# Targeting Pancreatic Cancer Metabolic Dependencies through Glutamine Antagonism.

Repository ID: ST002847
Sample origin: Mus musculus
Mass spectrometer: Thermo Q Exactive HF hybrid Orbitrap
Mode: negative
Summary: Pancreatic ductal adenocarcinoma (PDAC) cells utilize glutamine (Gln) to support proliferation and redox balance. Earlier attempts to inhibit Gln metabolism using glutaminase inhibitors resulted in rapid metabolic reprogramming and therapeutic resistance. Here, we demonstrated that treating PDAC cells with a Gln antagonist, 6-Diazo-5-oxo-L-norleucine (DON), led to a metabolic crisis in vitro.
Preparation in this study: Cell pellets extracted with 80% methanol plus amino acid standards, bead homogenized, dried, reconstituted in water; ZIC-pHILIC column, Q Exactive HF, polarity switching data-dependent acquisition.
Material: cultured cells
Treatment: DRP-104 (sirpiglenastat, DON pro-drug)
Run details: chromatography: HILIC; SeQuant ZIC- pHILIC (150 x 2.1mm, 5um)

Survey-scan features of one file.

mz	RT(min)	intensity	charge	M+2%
295.9819	8.88	3.0e4	-	-
144.0426	8.88	2.8e4	-	-
279.0978	8.88	2.7e4	-	-
255.0590	8.91	2.0e5	1	-
84.0079	8.91	1.2e5	-	-
97.0393	8.91	1.0e5	-	-
373.0912	8.91	9.2e4	-	-
121.8835	8.91	7.1e4	-	-
89.0415	8.91	5.6e4	-	-
77.9937	8.91	5.3e4	-	-
489.1438	8.91	4.5e4	-	-
173.0555	8.91	4.0e4	-	-
784.1474	8.91	3.6e4	1	-
129.0058	8.91	3.5e4	-	-
296.1657	8.91	3.2e4	-	-
157.1228	8.91	3.2e4	-	-
173.0446	8.91	3.1e4	-	-
313.0033	8.91	3.1e4	-	-
317.0386	8.91	2.8e4	-	-
166.0921	8.93	7.9e4	-	-
152.9947	8.93	6.5e4	-	-
121.9049	8.93	5.7e4	-	-
247.0304	8.93	5.2e4	-	-
403.1820	8.93	4.7e4	-	-
91.0366	8.93	4.2e4	-	-
499.2313	8.93	3.8e4	-	-
78.0165	8.93	3.3e4	-	-
85.0031	8.93	2.9e4	-	-
128.0358	8.95	1.4e5	-	-
77.9942	8.95	5.3e4	-	-
78.0171	8.95	4.5e4	-	-
91.0055	8.95	3.5e4	-	-
234.0740	8.95	3.3e4	-	-
77.9949	8.95	3.1e4	-	-
125.0097	8.95	3.1e4	-	-
233.0140	8.97	1.3e5	-	-
387.0799	8.97	7.8e4	1	-
121.9059	8.97	5.7e4	-	-
121.8622	8.97	5.4e4	-	-
115.0280	8.97	3.2e4	-	-
